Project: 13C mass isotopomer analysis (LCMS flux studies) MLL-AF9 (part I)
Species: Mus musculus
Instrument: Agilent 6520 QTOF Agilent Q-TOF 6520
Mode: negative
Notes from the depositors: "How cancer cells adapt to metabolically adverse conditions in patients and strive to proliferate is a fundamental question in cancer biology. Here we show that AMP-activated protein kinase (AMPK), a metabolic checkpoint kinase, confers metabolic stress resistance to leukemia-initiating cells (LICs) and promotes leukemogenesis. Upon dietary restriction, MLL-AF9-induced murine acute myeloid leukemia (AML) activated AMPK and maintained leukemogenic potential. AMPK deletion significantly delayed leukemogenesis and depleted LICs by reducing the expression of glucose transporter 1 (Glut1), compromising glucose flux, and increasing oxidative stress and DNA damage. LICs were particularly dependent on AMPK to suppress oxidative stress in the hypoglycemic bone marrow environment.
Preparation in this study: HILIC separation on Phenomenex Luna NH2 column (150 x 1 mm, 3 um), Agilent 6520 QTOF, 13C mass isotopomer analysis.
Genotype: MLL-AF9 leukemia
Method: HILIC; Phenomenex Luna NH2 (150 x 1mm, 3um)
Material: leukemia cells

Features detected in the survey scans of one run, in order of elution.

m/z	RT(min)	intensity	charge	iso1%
466.145	32.65	2.4e3	-	-
330.920	32.65	2.0e3	-	-
331.099	32.67	1.5e3	-	-
423.088	32.69	1.2e3	-	-
727.536	32.70	1.9e3	-	-
345.090	32.72	2.7e3	-	-
215.031	32.72	1.2e3	-	-
176.043	32.74	1.5e3	-	-
443.233	32.75	3.0e3	-	-
702.518	32.77	2.5e3	-	-
407.155	32.77	1.5e3	-	-
660.564	32.79	1.8e3	-	-
121.029	32.80	1.6e3	-	-
657.557	32.84	2.4e3	-	-
257.924	32.84	1.5e3	-	-
599.443	32.84	1.3e3	-	-
261.055	32.85	2.0e3	-	-
808.582	32.87	1.3e3	-	-
679.532	32.87	1.3e3	-	-
199.168	32.87	1.2e3	-	-
248.043	32.90	1.4e3	-	-
656.570	32.94	5.0e3	-	-
676.499	32.94	2.1e3	-	-
257.924	32.94	1.8e3	-	-
687.598	32.94	1.5e3	-	-
215.031	32.94	1.4e3	-	-
660.552	32.95	2.0e3	-	-
840.602	32.95	1.3e3	-	-
700.544	32.97	2.3e3	-	-
445.229	32.97	1.8e3	-	-
208.933	32.97	1.3e3	-	-
736.531	32.99	3.2e3	-	-
389.307	32.99	1.4e3	-	-
345.088	33.00	2.9e3	-	-
702.525	33.00	2.0e3	-	-
655.560	33.00	1.9e3	-	-
751.542	33.00	1.8e3	-	-
141.015	33.00	1.3e3	-	-
601.231	33.02	1.2e3	-	-
751.548	33.04	1.7e3	-	-
830.599	33.07	1.4e3	-	-
687.593	33.10	1.7e3	-	-
878.527	33.12	2.1e3	-	-
737.533	33.12	1.8e3	-	-
347.090	33.12	1.4e3	-	-
764.578	33.14	4.6e3	-	-
289.058	33.14	2.5e3	-	-
466.149	33.14	1.9e3	-	-
249.973	33.17	1.5e3	-	-
625.458	33.20	3.5e3	1	44
443.235	33.20	3.0e3	-	-
828.584	33.20	1.6e3	-	-
325.182	33.20	1.5e3	-	-
423.092	33.20	1.4e3	-	-
657.551	33.24	2.6e3	-	-
699.508	33.24	1.4e3	-	-
271.152	33.24	1.2e3	-	-
329.091	33.25	1.8e3	-	-
248.044	33.25	1.2e3	-	-
176.045	33.29	1.4e3	-	-
765.582	33.30	2.5e3	-	-
788.564	33.30	1.2e3	-	-
311.167	33.32	1.7e3	-	-
332.914	33.34	1.3e3	-	-
865.655	33.34	1.3e3	-	-
751.540	33.35	1.6e3	-	-
370.243	33.35	1.5e3	-	-
516.279	33.35	1.4e3	-	-
517.274	33.37	1.7e3	-	-
700.567	33.37	1.5e3	-	-
634.498	33.37	1.4e3	-	-
443.232	33.39	2.8e3	-	-
824.555	33.40	1.8e3	-	-
401.049	33.40	1.6e3	-	-
627.461	33.40	1.6e3	-	-
345.090	33.42	2.7e3	-	-
629.539	33.44	2.0e3	-	-
271.155	33.47	1.2e3	-	-
575.499	33.47	1.2e3	-	-
657.549	33.49	2.1e3	-	-
330.079	33.49	1.5e3	-	-
325.180	33.50	1.3e3	-	-
544.484	33.55	1.6e3	-	-
664.535	33.59	1.2e3	-	-
504.097	33.62	1.9e3	-	-
465.148	33.64	5.1e3	-	-
407.156	33.64	1.3e3	-	-
890.639	33.65	3.3e3	-	-
666.301	33.65	1.2e3	-	-
663.530	33.67	2.5e3	-	-
401.047	33.67	1.9e3	-	-
400.052	33.67	1.3e3	-	-
330.078	33.70	1.5e3	-	-
466.125	33.72	2.4e3	-	-
466.172	33.72	2.0e3	-	-
261.055	33.72	1.9e3	-	-
687.599	33.72	1.8e3	-	-
678.543	33.72	1.5e3	-	-
675.335	33.74	1.5e3	-	-
664.543	33.74	1.3e3	-	-
